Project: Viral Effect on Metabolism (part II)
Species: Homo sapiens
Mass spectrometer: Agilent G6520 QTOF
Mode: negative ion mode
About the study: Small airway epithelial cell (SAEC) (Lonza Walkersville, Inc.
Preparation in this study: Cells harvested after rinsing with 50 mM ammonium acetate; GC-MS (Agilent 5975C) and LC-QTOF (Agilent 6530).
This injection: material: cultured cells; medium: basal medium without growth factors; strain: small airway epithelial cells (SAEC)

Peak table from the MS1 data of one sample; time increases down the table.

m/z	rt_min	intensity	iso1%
291.101	29.05	1.2e3	-
391.244	29.05	1.1e3	-
430.973	29.06	1.6e3	-
390.251	29.06	1.5e3	-
459.305	29.08	1.2e3	-
297.152	29.08	1.0e3	-
605.998	29.08	9.9e2	-
194.938	29.10	1.9e3	-
263.043	29.10	1.6e3	-
591.339	29.10	1.1e3	-
364.889	29.10	8.0e2	-
347.011	29.10	8.0e2	-
211.065	29.11	1.1e3	-
255.025	29.11	9.8e2	-
435.283	29.11	9.2e2	-
194.981	29.11	8.9e2	-
220.065	29.13	1.3e3	-
463.282	29.13	8.4e2	45
408.276	29.13	8.0e2	-
475.305	29.15	8.5e2	-
115.076	29.16	1.6e3	-
307.013	29.16	1.1e3	-
461.289	29.18	1.2e3	-
286.100	29.20	1.1e3	-
135.971	29.20	9.5e2	-
530.968	29.20	8.1e2	-
210.929	29.23	2.0e3	-
311.171	29.23	1.1e3	-
449.289	29.23	1.1e3	-
116.996	29.23	8.5e2	-
448.265	29.25	1.1e3	-
262.071	29.28	1.1e3	-
609.355	29.28	1.0e3	-
194.937	29.30	1.6e3	-
365.256	29.30	1.1e3	-
459.307	29.30	1.1e3	-
449.286	29.31	1.2e3	-
263.039	29.33	1.6e3	-
340.036	29.35	7.9e2	-
334.144	29.35	7.9e2	-
594.962	29.36	1.3e3	-
391.239	29.36	9.1e2	-
194.906	29.38	1.9e3	-
271.024	29.38	1.2e3	-
311.166	29.38	1.0e3	-
269.248	29.38	9.6e2	-
345.087	29.40	1.1e3	-
117.000	29.40	9.2e2	-
592.334	29.40	8.2e2	-
402.993	29.40	7.9e2	-
365.109	29.43	1.1e3	-
286.047	29.43	8.1e2	-
254.020	29.45	9.2e2	-
261.057	29.46	1.5e3	-
263.104	29.46	9.5e2	-
435.280	29.46	8.7e2	-
248.047	29.48	1.1e3	-
365.258	29.50	1.1e3	-
211.069	29.50	8.2e2	-
156.949	29.51	1.3e3	-
447.276	29.51	1.2e3	-
307.013	29.51	1.1e3	-
356.993	29.53	1.3e3	-
435.274	29.53	1.1e3	-
250.981	29.53	9.7e2	-
234.049	29.53	8.5e2	-
391.234	29.53	8.0e2	-
210.928	29.55	1.9e3	-
352.037	29.55	1.1e3	-
352.861	29.55	9.8e2	-
291.101	29.55	8.8e2	-
430.973	29.56	1.7e3	-
135.971	29.56	1.1e3	-
119.136	29.56	9.9e2	-
205.054	29.58	1.6e3	-
196.995	29.58	9.3e2	-
997.019	29.58	8.9e2	-
418.251	29.58	8.5e2	-
463.284	29.58	8.2e2	-
311.171	29.60	1.2e3	-
194.985	29.60	1.0e3	-
214.911	29.60	8.3e2	-
390.251	29.61	1.3e3	-
194.937	29.63	1.7e3	-
461.290	29.63	1.1e3	-
591.335	29.63	9.2e2	-
192.903	29.63	8.5e2	-
116.998	29.66	8.8e2	-
266.153	29.68	1.1e3	-
199.170	29.70	1.5e3	-
435.280	29.70	9.3e2	-
134.974	29.70	8.2e2	-
352.855	29.71	9.5e2	-
361.190	29.73	8.6e2	-
449.281	29.73	8.3e2	-
263.101	29.75	9.2e2	-
408.276	29.75	7.9e2	-
351.097	29.76	1.2e3	-
318.148	29.76	1.1e3	-
196.999	29.76	9.8e2	-
